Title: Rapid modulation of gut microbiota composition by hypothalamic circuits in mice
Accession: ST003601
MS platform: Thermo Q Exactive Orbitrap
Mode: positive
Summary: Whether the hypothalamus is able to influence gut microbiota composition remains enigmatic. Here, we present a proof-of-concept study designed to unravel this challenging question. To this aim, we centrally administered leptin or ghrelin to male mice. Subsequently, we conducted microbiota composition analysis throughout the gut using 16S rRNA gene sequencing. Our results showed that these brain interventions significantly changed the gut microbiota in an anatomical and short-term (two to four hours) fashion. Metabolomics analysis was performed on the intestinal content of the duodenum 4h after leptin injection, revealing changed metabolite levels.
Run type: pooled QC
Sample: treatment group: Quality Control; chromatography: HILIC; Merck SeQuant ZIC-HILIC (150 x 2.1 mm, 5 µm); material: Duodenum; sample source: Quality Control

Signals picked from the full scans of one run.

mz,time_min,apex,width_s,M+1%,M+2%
212.1028,22.38,2.0e4,71,-,-
232.9117,22.43,2.5e4,97,-,-
72.0445,22.43,2.5e4,126,-,-
159.1239,22.43,2.2e4,167,-,-
202.1801,22.43,2.0e4,52,-,-
76.0393,22.48,9.6e5,49,-,-
83.0579,22.48,3.2e5,100,-,-
83.0805,22.48,1.4e5,36,-,-
251.9900,22.48,3.3e4,33,-,-
195.0054,22.48,3.0e4,155,-,-
198.0042,22.48,2.9e4,145,-,-
152.0540,22.48,2.7e4,26,-,-
376.3413,22.48,2.6e4,292,-,-
174.1237,22.48,2.3e4,42,-,-
132.0767,22.54,2.1e5,23,-,-
83.0688,22.54,2.7e4,58,-,-
172.0967,22.54,2.1e4,55,-,-
114.0337,22.65,3.0e4,71,-,-
282.1191,22.65,2.2e4,26,-,-
114.0621,22.70,1.1e5,55,-,-
155.9738,22.70,3.5e4,425,-,-
230.2112,22.70,3.3e4,650,-,-
257.9335,22.70,2.8e4,80,-,-
234.9563,22.70,2.4e4,26,-,-
174.1124,22.70,2.3e4,154,-,-
125.9388,22.70,2.3e4,93,-,-
122.0843,22.76,4.9e5,16,-,-
120.0655,22.76,4.7e5,244,6,-
91.0583,22.76,1.4e5,29,-,-
295.2263,22.76,3.0e4,244,-,-
77.0364,22.76,2.6e4,23,-,-
228.1340,22.76,2.4e4,16,-,-
82.0481,22.86,6.0e5,20,-,-
142.9385,22.86,3.5e4,222,-,-
191.9281,22.86,2.8e4,129,-,-
299.1823,22.86,2.3e4,45,-,-
218.9809,22.86,2.2e4,107,-,-
240.0963,22.86,2.2e4,58,-,-
186.0872,22.86,2.1e4,142,-,-
122.0844,22.92,3.3e5,289,-,-
369.2629,22.92,2.7e4,61,-,-
170.1287,22.92,2.3e4,51,-,-
223.8838,22.92,2.3e4,71,-,-
286.2371,22.92,2.2e4,35,-,-
114.0703,22.97,8.5e4,119,-,-
90.0943,22.97,3.6e4,61,-,-
243.9414,22.97,2.9e4,244,-,-
83.0711,23.03,2.2e4,22,-,-
141.1134,23.08,4.5e5,19,-,-
135.0028,23.08,6.8e4,286,-,-
95.0572,23.08,2.5e4,29,-,-
164.9299,23.08,2.1e4,61,-,-
88.0757,23.13,8.4e5,29,-,-
79.9898,23.13,5.5e5,61,-,-
238.0991,23.13,6.2e4,476,-,-
183.9650,23.13,2.8e4,84,-,-
231.1701,23.13,2.6e4,45,-,-
148.9352,23.13,2.5e4,74,-,-
85.0760,23.13,2.4e4,35,-,-
373.3136,23.13,2.3e4,257,-,-
217.1545,23.13,2.2e4,64,-,-
149.0742,23.13,2.2e4,22,-,-
115.1229,23.13,2.2e4,94,-,-
114.0628,23.29,6.2e4,29,-,-
158.9219,23.29,2.5e4,58,-,-
77.0364,23.29,2.4e4,45,-,-
183.9746,23.29,2.4e4,260,-,-
152.1182,23.29,2.3e4,67,-,-
156.1130,23.29,2.3e4,54,-,-
175.9541,23.35,7.8e4,293,-,-
227.9254,23.35,4.8e4,164,-,-
128.1433,23.35,2.7e4,170,-,-
266.8766,23.35,2.3e4,103,-,-
88.0757,23.40,8.5e5,19,-,-
83.0653,23.40,6.0e4,32,-,-
216.1957,23.40,2.7e4,183,-,-
355.3395,23.40,2.1e4,38,-,-
83.0406,23.51,9.9e4,26,-,-
251.1850,23.51,2.3e4,228,-,-
174.1237,23.51,2.1e4,26,-,-
130.1590,23.61,8.0e5,22,-,-
88.0757,23.67,7.6e5,16,-,-
104.0706,23.67,5.8e5,32,-,-
126.1025,23.72,2.1e4,64,-,-
81.0413,23.77,3.3e4,48,-,-
199.0012,23.83,2.4e5,45,-,-
139.9878,23.83,2.3e5,58,-,-
181.0144,23.83,1.0e5,58,-,-
131.5335,23.83,3.1e4,77,-,-
111.0202,23.83,3.0e4,29,-,-
252.9726,23.83,2.8e4,39,-,-
369.2628,23.83,2.4e4,45,-,-
195.0054,23.83,2.3e4,45,-,-
141.1134,23.88,5.0e5,29,-,-
141.9833,23.88,9.7e4,55,-,-
215.9837,23.88,5.2e4,45,-,-
211.9463,23.88,4.5e4,48,-,-
217.9792,23.88,3.8e4,74,-,-
123.0916,23.88,3.1e4,720,-,-
182.0221,23.88,2.8e4,45,-,-
142.0612,23.88,2.1e4,19,-,-
184.9855,23.93,5.5e5,55,6,39
226.0119,23.93,2.1e5,55,-,-
201.9756,23.93,1.7e5,58,-,-
200.9966,23.93,9.6e4,55,-,-
228.0073,23.93,8.0e4,58,-,-
203.9711,23.93,6.7e4,61,-,-
183.0098,23.93,4.5e4,55,-,-
244.9975,23.93,4.4e4,55,-,-
174.9567,23.93,3.0e4,42,-,-
188.9784,23.93,2.9e4,51,-,-
238.9070,23.93,2.0e4,32,-,-
243.0020,23.99,1.1e5,93,-,-
636.5534,23.99,2.9e4,476,-,-
143.9585,23.99,2.6e4,32,-,-
393.2968,23.99,2.4e4,80,-,-
85.0760,23.99,2.2e4,29,-,-
172.1524,24.04,4.1e4,656,-,-
79.0291,24.09,4.6e5,148,-,-
97.0396,24.09,6.2e4,1035,-,-
95.0572,24.09,3.3e4,45,-,-
132.9872,24.09,2.8e4,74,-,-
130.1590,24.15,8.5e5,51,-,-
116.0705,24.15,8.2e5,19,-,-
82.0481,24.15,5.6e5,32,-,-
61.0399,24.15,2.3e5,148,-,-
634.5403,24.15,7.1e4,350,-,-
348.3103,24.15,3.8e4,450,-,-
236.9069,24.15,2.6e4,83,-,-
171.1127,24.15,2.5e4,32,-,-
182.1386,24.15,2.0e4,22,-,-
83.0578,24.20,3.1e5,48,-,-
60.0811,24.20,1.8e5,67,-,-
170.1175,24.20,3.4e4,769,-,-
396.3102,24.20,3.3e4,145,-,-
133.0317,24.36,2.2e4,45,-,-
133.0970,24.42,2.5e4,77,-,-
136.1121,24.42,2.2e4,61,-,-
116.0706,24.57,1.1e6,70,-,-
74.0601,24.57,7.3e5,306,-,-
118.0661,24.57,3.7e5,13,-,-
177.1022,24.57,1.4e5,13,-,-
160.0756,24.57,9.9e4,13,-,-
111.0441,24.57,9.8e4,16,-,-
222.1487,24.57,7.1e4,35,-,-
161.1072,24.57,6.7e4,13,-,-
154.0722,24.57,5.9e4,19,-,-
139.0947,24.57,5.1e4,29,-,-
229.1544,24.57,4.8e4,42,-,-
179.1177,24.57,4.1e4,54,-,-
149.0742,24.57,3.6e4,45,-,-
190.1072,24.57,3.3e4,77,-,-
231.1702,24.57,2.9e4,45,-,-
135.0916,24.57,2.7e4,93,-,-
168.0654,24.57,2.6e4,45,-,-
202.1800,24.57,2.5e4,58,-,-
189.1021,24.57,2.5e4,48,-,-
180.0873,24.57,2.4e4,45,-,-
142.0264,24.57,2.3e4,22,-,-
211.1076,24.57,2.2e4,189,-,-
126.1025,24.57,2.1e4,42,-,-
181.0971,24.63,3.1e4,64,-,-
212.1028,24.63,2.2e4,93,-,-
94.0525,24.68,3.3e5,177,-,-
83.0407,24.68,1.2e5,26,-,-
81.0424,24.68,9.3e4,96,-,-
130.1590,24.74,9.1e5,13,-,-
225.2072,24.74,1.2e5,64,-,-
137.1034,24.74,4.5e4,90,-,-
213.1232,24.74,3.3e4,74,-,-
109.0760,24.74,2.9e4,205,-,-
83.0694,24.74,2.3e4,29,-,-
139.1230,24.74,2.1e4,141,-,-
183.1127,24.74,2.1e4,74,-,-
376.2950,24.74,2.1e4,54,-,-
208.1331,24.74,2.1e4,13,-,-
154.0610,24.79,2.7e4,273,-,-
138.0428,24.79,2.4e4,48,-,-
192.0765,24.79,2.2e4,16,-,-
144.1383,24.79,2.1e4,77,-,-
79.9898,24.84,5.1e5,71,-,-
223.9615,24.84,3.6e4,119,-,-
132.0032,24.84,3.3e4,238,-,-
310.3100,24.84,3.3e4,148,-,-
369.2630,24.84,2.9e4,71,-,-
156.1131,24.84,2.7e4,42,-,-
129.1045,24.84,2.6e4,221,-,-
191.9280,24.84,2.2e4,29,-,-
228.2320,24.84,2.1e4,51,-,-
174.1237,24.84,2.1e4,38,-,-
65.0262,24.84,2.0e4,29,-,-
60.0811,24.90,2.1e5,106,-,-
390.2996,24.90,2.8e4,270,-,-
180.0218,24.90,2.7e4,173,-,-
326.3049,24.90,2.1e4,32,-,-
195.0054,24.95,2.4e4,35,-,-
83.0578,25.00,3.5e5,48,-,-
195.9934,25.00,4.7e4,183,-,-
252.8998,25.00,2.2e4,80,-,-
114.0731,25.06,2.7e4,38,-,-
